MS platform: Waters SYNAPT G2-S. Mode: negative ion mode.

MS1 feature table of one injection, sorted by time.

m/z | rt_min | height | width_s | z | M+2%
263.960 | 11.37 | 2.6e2 | 72 | - | -
768.705 | 11.37 | 2.0e2 | 44 | - | -
402.905 | 11.43 | 5.2e2 | 15 | - | -
432.845 | 11.43 | 3.9e2 | 20 | - | -
570.825 | 11.43 | 3.0e2 | 35 | - | -
796.714 | 11.43 | 2.7e2 | 36 | - | -
644.764 | 11.43 | 2.6e2 | 35 | - | -
376.944 | 11.43 | 2.0e2 | 36 | - | -
825.805 | 11.43 | 1.9e2 | 59 | - | -
807.731 | 11.43 | 1.8e2 | 28 | - | -
299.149 | 11.49 | 3.6e2 | 23 | - | -
417.887 | 11.49 | 3.6e2 | 64 | - | -
848.768 | 11.49 | 2.9e2 | 36 | - | -
544.819 | 11.49 | 2.5e2 | 40 | - | -
844.747 | 11.49 | 2.2e2 | 49 | - | -
721.784 | 11.49 | 1.9e2 | 25 | - | -
834.751 | 11.49 | 1.6e2 | 16 | - | -
678.795 | 11.57 | 5.0e2 | 81 | - | -
225.956 | 11.57 | 2.0e2 | 56 | - | -
596.841 | 11.62 | 2.1e2 | 44 | - | -
114.990 | 11.62 | 1.9e2 | 64 | - | -
349.012 | 11.62 | 1.2e2 | 48 | - | -
588.898 | 11.70 | 6.5e2 | 36 | - | -
364.861 | 11.70 | 5.2e2 | 12 | - | -
584.793 | 11.70 | 3.6e2 | 59 | - | -
350.893 | 11.70 | 3.2e2 | 49 | - | -
142.996 | 11.70 | 2.5e2 | 64 | - | -
518.820 | 11.70 | 2.2e2 | 48 | - | -
118.930 | 11.70 | 2.0e2 | 51 | - | -
736.756 | 11.76 | 7.9e2 | 16 | - | -
712.743 | 11.76 | 3.2e2 | 76 | - | -
730.814 | 11.76 | 3.0e2 | 68 | - | -
621.849 | 11.76 | 3.0e2 | 68 | - | -
233.155 | 11.76 | 1.9e2 | 25 | - | -
351.221 | 11.76 | 1.5e2 | 33 | - | -
233.973 | 11.84 | 3.0e2 | 176 | - | -
836.686 | 11.84 | 2.8e2 | 44 | - | -
318.951 | 11.84 | 2.8e2 | 64 | - | -
213.037 | 11.84 | 2.2e2 | 104 | - | -
444.890 | 11.84 | 2.1e2 | 20 | - | -
168.987 | 11.84 | 1.3e2 | 44 | - | -
521.912 | 11.90 | 2.6e2 | 69 | - | -
806.785 | 11.90 | 2.5e2 | 72 | - | -
730.722 | 11.90 | 1.9e2 | 56 | - | -
660.735 | 11.90 | 1.7e2 | 56 | - | -
847.730 | 11.95 | 2.4e2 | 72 | - | -
144.045 | 11.95 | 2.4e2 | 100 | - | -
630.793 | 11.95 | 2.0e2 | 28 | - | -
381.230 | 12.03 | 1.1e3 | 28 | 1 | -
780.734 | 12.03 | 4.5e2 | 56 | - | -
142.927 | 12.03 | 2.0e2 | 81 | - | -
341.141 | 12.03 | 1.6e2 | 33 | - | -
386.940 | 12.03 | 1.5e2 | 28 | - | -
135.895 | 12.09 | 5.5e2 | 97 | - | -
757.816 | 12.09 | 2.8e2 | 20 | - | -
840.736 | 12.09 | 2.5e2 | 36 | - | -
822.757 | 12.09 | 2.2e2 | 33 | - | -
135.971 | 12.09 | 2.0e2 | 33 | - | -
605.870 | 12.09 | 1.8e2 | 25 | - | -
752.726 | 12.17 | 4.0e2 | 71 | - | -
434.855 | 12.17 | 2.8e2 | 105 | - | -
849.722 | 12.17 | 2.1e2 | 33 | - | -
762.766 | 12.23 | 5.6e2 | 43 | - | -
364.858 | 12.23 | 3.0e2 | 23 | - | -
394.892 | 12.23 | 2.1e2 | 44 | - | -
322.175 | 12.30 | 7.4e2 | 28 | - | -
334.919 | 12.30 | 6.4e2 | 81 | - | -
794.705 | 12.30 | 4.5e2 | 36 | - | -
841.791 | 12.30 | 3.3e2 | 31 | - | -
586.802 | 12.30 | 3.0e2 | 160 | - | -
512.874 | 12.30 | 2.1e2 | 36 | - | -
809.756 | 12.30 | 2.0e2 | 36 | - | -
212.001 | 12.30 | 1.6e2 | 36 | - | -
185.044 | 12.30 | 1.2e2 | 43 | - | -
490.812 | 12.36 | 4.4e2 | 40 | - | -
317.952 | 12.36 | 4.0e2 | 40 | - | -
340.863 | 12.36 | 3.1e2 | 84 | - | -
516.806 | 12.36 | 2.6e2 | 33 | - | -
360.973 | 12.36 | 2.2e2 | 115 | - | -
428.961 | 12.36 | 1.7e2 | 48 | - | -
389.160 | 12.42 | 7.5e2 | 28 | - | -
670.760 | 12.42 | 3.4e2 | 25 | - | -
280.898 | 12.42 | 3.1e2 | 33 | - | -
341.003 | 12.42 | 2.8e2 | 79 | - | -
501.843 | 12.42 | 1.7e2 | 23 | - | -
165.979 | 12.42 | 1.6e2 | 36 | - | -
364.870 | 12.50 | 6.4e2 | 40 | - | -
848.742 | 12.50 | 2.5e2 | 59 | - | -
136.041 | 12.50 | 2.2e2 | 28 | - | -
747.788 | 12.50 | 2.0e2 | 31 | - | -
179.055 | 12.50 | 1.9e2 | 53 | - | -
844.716 | 12.50 | 1.8e2 | 48 | - | -
842.711 | 12.50 | 1.5e2 | 33 | - | -
157.012 | 12.56 | 7.3e2 | 117 | - | -
383.188 | 12.56 | 5.2e2 | 76 | - | -
254.905 | 12.56 | 5.1e2 | 172 | - | -
600.770 | 12.56 | 4.8e2 | 25 | - | -
836.693 | 12.56 | 3.8e2 | 20 | - | -
836.760 | 12.56 | 2.6e2 | 69 | - | -
737.756 | 12.56 | 2.2e2 | 81 | - | -
213.038 | 12.56 | 2.0e2 | 25 | - | -
470.894 | 12.63 | 6.4e2 | 28 | - | -
558.800 | 12.63 | 5.3e2 | 175 | - | -
644.761 | 12.63 | 3.5e2 | 92 | - | -
165.041 | 12.63 | 2.3e2 | 128 | - | -
197.992 | 12.63 | 1.7e2 | 28 | - | -
626.787 | 12.69 | 8.3e2 | 48 | - | -
240.931 | 12.69 | 5.1e2 | 28 | - | -
728.719 | 12.69 | 3.1e2 | 120 | - | -
137.892 | 12.69 | 2.6e2 | 84 | - | -
444.892 | 12.69 | 2.1e2 | 31 | - | -
185.006 | 12.69 | 1.9e2 | 25 | - | -
129.929 | 12.69 | 1.8e2 | 84 | - | -
831.737 | 12.69 | 1.3e2 | 31 | - | -
213.015 | 12.77 | 6.7e2 | 145 | - | -
418.883 | 12.77 | 3.9e2 | 25 | - | -
239.066 | 12.77 | 3.6e2 | 56 | - | -
196.024 | 12.77 | 3.6e2 | 132 | - | -
121.029 | 12.83 | 4.7e2 | 69 | - | -
311.201 | 12.83 | 2.2e2 | 72 | - | -
780.775 | 12.83 | 1.7e2 | 20 | - | -
506.783 | 12.83 | 1.3e2 | 35 | - | -
560.799 | 12.89 | 4.0e2 | 99 | - | -
726.721 | 12.89 | 3.6e2 | 81 | - | -
447.143 | 12.89 | 3.6e2 | 40 | - | -
182.921 | 12.89 | 3.1e2 | 140 | - | -
637.831 | 12.89 | 2.9e2 | 35 | - | -
128.035 | 12.89 | 2.4e2 | 104 | - | -
136.863 | 12.89 | 1.9e2 | 36 | - | -
326.904 | 12.89 | 1.9e2 | 36 | - | -
313.165 | 12.97 | 1.9e3 | 45 | - | -
364.866 | 12.97 | 6.0e2 | 40 | - | -
271.061 | 12.97 | 3.6e2 | 33 | - | -
448.827 | 12.97 | 3.2e2 | 68 | - | -
721.776 | 12.97 | 3.1e2 | 40 | - | -
125.929 | 12.97 | 3.1e2 | 40 | - | -
172.958 | 12.97 | 2.7e2 | 64 | - | -
244.975 | 12.97 | 2.4e2 | 64 | - | -
847.727 | 12.97 | 2.3e2 | 28 | - | -
136.892 | 13.02 | 1.6e3 | 140 | - | -
395.129 | 13.02 | 4.8e2 | 36 | - | -
338.866 | 13.02 | 4.1e2 | 45 | - | -
752.716 | 13.02 | 3.6e2 | 44 | - | -
220.954 | 13.02 | 3.5e2 | 165 | - | -
180.923 | 13.02 | 3.3e2 | 32 | - | -
213.038 | 13.02 | 2.8e2 | 16 | - | -
369.125 | 13.02 | 2.5e2 | 33 | - | -
349.911 | 13.02 | 2.3e2 | 61 | - | -
279.162 | 13.10 | 1.4e3 | 33 | - | -
537.880 | 13.10 | 3.0e2 | 41 | - | -
847.715 | 13.10 | 1.9e2 | 40 | - | -
321.209 | 13.16 | 1.3e3 | 32 | - | -
183.011 | 13.16 | 1.0e3 | 28 | - | -
710.748 | 13.16 | 6.7e2 | 48 | - | -
265.950 | 13.16 | 5.4e2 | 28 | - | -
350.893 | 13.16 | 4.9e2 | 48 | - | -
822.710 | 13.16 | 3.7e2 | 35 | - | -
377.160 | 13.16 | 3.1e2 | 28 | - | -
337.204 | 13.16 | 2.8e2 | 56 | - | -
307.194 | 13.16 | 2.7e2 | 45 | - | -
275.169 | 13.16 | 2.7e2 | 60 | - | -
599.088 | 13.16 | 2.7e2 | 36 | - | -
751.036 | 13.16 | 2.6e2 | 35 | - | -
584.802 | 13.24 | 1.7e3 | 35 | - | -
736.751 | 13.24 | 1.4e3 | 48 | - | -
293.178 | 13.24 | 1.3e3 | 200 | - | -
432.854 | 13.24 | 1.2e3 | 127 | - | -
280.907 | 13.24 | 1.2e3 | 84 | - | -
425.256 | 13.24 | 1.1e3 | 32 | - | -
351.219 | 13.24 | 1.0e3 | 15 | - | -
129.976 | 13.24 | 1.0e3 | 60 | - | -
820.713 | 13.24 | 8.9e2 | 40 | - | -
668.763 | 13.24 | 7.3e2 | 109 | - | -
515.128 | 13.24 | 7.3e2 | 20 | - | -
738.748 | 13.24 | 7.2e2 | 20 | - | -
502.841 | 13.24 | 6.9e2 | 15 | - | -
794.712 | 13.24 | 6.6e2 | 15 | - | -
780.780 | 13.24 | 5.5e2 | 15 | - | -
815.774 | 13.24 | 5.2e2 | 23 | - | -
844.734 | 13.24 | 4.6e2 | 32 | - | -
333.924 | 13.24 | 4.5e2 | 48 | - | -
796.710 | 13.24 | 4.3e2 | 23 | - | -
586.802 | 13.24 | 4.3e2 | 20 | - | -
476.838 | 13.24 | 4.2e2 | 12 | - | -
642.761 | 13.24 | 3.9e2 | 155 | - | -
754.724 | 13.24 | 3.7e2 | 45 | - | -
491.358 | 13.24 | 3.3e2 | 52 | - | -
844.768 | 13.24 | 3.1e2 | 15 | - | -
408.851 | 13.24 | 3.1e2 | 96 | - | -
583.114 | 13.24 | 3.0e2 | 48 | - | -
615.067 | 13.24 | 2.7e2 | 28 | - | -
386.937 | 13.24 | 2.2e2 | 20 | - | -
841.779 | 13.30 | 1.2e3 | 15 | - | -
638.815 | 13.30 | 1.1e3 | 15 | - | -
706.802 | 13.30 | 1.1e3 | 15 | - | -
626.789 | 13.30 | 1.1e3 | 15 | - | -
846.723 | 13.30 | 1.0e3 | 15 | - | -
778.735 | 13.30 | 1.0e3 | 15 | - | -
196.947 | 13.30 | 9.9e2 | 84 | - | -
848.765 | 13.30 | 9.5e2 | 12 | 1 | -
